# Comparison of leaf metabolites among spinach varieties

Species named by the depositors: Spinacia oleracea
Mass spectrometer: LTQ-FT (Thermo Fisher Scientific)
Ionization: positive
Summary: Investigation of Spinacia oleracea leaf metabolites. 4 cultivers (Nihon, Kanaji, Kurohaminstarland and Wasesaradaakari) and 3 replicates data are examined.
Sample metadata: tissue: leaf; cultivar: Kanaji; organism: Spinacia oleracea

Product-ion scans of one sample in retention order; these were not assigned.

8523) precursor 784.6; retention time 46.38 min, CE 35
mz_array: [502.3, 504.5, 520.4, 522.0, 522.7, 643.9]
intensity_array: [229, 999, 442, 77, 49, 61]

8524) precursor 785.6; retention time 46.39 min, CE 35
mz_array: [272.6, 390.7, 446.9, 502.4, 503.3, 504.3, 505.4, 520.3, 521.5, 522.5, 601.8, 602.4, 618.1, 643.7]
intensity_array: [68, 24, 37, 587, 183, 999, 466, 990, 167, 821, 140, 82, 38, 81]

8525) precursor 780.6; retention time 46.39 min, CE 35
mz_array: [420.7, 467.2, 496.5, 500.4, 502.4, 503.3, 520.4, 597.3, 639.1, 642.4]
intensity_array: [45, 254, 260, 999, 169, 396, 630, 275, 177, 236]

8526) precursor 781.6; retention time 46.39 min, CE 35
mz_array: [287.3, 293.0, 330.9, 423.2, 451.0, 453.2, 500.3, 501.4, 502.3, 503.5, 518.7, 520.4, 521.5, 558.9, 597.4, 598.1, 599.9, 609.0, 640.5, 641.4, 642.0, 666.1, 722.3, 752.5]
intensity_array: [96, 145, 121, 45, 43, 65, 999, 379, 422, 224, 141, 223, 331, 111, 150, 227, 38, 104, 178, 43, 84, 24, 95, 31]

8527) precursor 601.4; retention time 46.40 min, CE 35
mz_array: [181.2, 203.3, 207.1, 213.2, 221.3, 275.2, 283.3, 287.2, 299.2, 301.1, 307.1, 313.2, 333.0, 357.1, 365.3, 375.4, 377.2, 387.3, 393.4, 421.1, 425.4, 435.2, 491.3, 509.2, 527.4, 547.4, 565.5, 583.4]
intensity_array: [59, 44, 42, 49, 235, 34, 52, 45, 30, 57, 38, 53, 40, 39, 30, 44, 85, 38, 119, 62, 64, 45, 263, 278, 40, 41, 92, 999]

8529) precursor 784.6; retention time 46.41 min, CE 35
mz_array: [319.2, 502.5, 503.9, 504.5, 520.4, 522.3, 601.5, 643.6]
intensity_array: [124, 390, 403, 783, 999, 360, 38, 221]

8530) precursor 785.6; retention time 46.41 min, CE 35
mz_array: [332.0, 388.6, 444.3, 445.3, 502.4, 503.3, 504.2, 505.5, 520.3, 521.2, 522.2, 522.8, 523.5, 575.5, 601.4, 615.6, 769.8]
intensity_array: [57, 87, 64, 69, 717, 164, 999, 149, 809, 86, 430, 247, 75, 27, 113, 33, 37]

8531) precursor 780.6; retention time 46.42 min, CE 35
mz_array: [317.4, 370.3, 438.1, 500.3, 501.5, 502.4, 520.2, 597.4, 639.5, 663.3, 666.3, 721.6, 734.4, 744.5, 750.4]
intensity_array: [84, 138, 175, 965, 713, 999, 529, 272, 276, 160, 165, 375, 142, 134, 126]

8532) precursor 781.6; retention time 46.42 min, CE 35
mz_array: [371.3, 453.4, 454.2, 476.9, 500.4, 501.2, 502.6, 503.4, 505.3, 518.2, 519.2, 520.4, 553.2, 597.7, 640.5, 712.4, 721.4, 722.4, 764.0]
intensity_array: [481, 256, 134, 135, 718, 894, 999, 489, 100, 73, 385, 908, 192, 245, 468, 270, 134, 569, 175]

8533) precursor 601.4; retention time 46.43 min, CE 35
mz_array: [183.2, 197.3, 203.3, 207.1, 209.2, 221.2, 223.3, 237.3, 286.2, 287.3, 299.2, 300.4, 301.3, 343.3, 359.3, 367.3, 375.2, 391.1, 393.3, 403.3, 417.2, 421.5, 435.3, 491.3, 509.3, 527.3, 565.3, 583.3]
intensity_array: [33, 33, 42, 58, 64, 246, 36, 57, 55, 41, 41, 43, 72, 35, 32, 52, 43, 37, 134, 45, 36, 69, 46, 279, 302, 50, 123, 999]

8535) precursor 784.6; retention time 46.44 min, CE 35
mz_array: [502.4, 504.3, 520.1, 520.9, 522.5, 643.7]
intensity_array: [871, 773, 999, 69, 267, 544]

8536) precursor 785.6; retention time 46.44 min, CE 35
mz_array: [331.8, 448.5, 502.3, 503.3, 504.4, 505.4, 520.4, 521.4, 522.4, 523.3, 601.5, 602.5, 643.6, 644.7]
intensity_array: [44, 61, 999, 522, 865, 288, 702, 200, 670, 66, 183, 170, 398, 153]
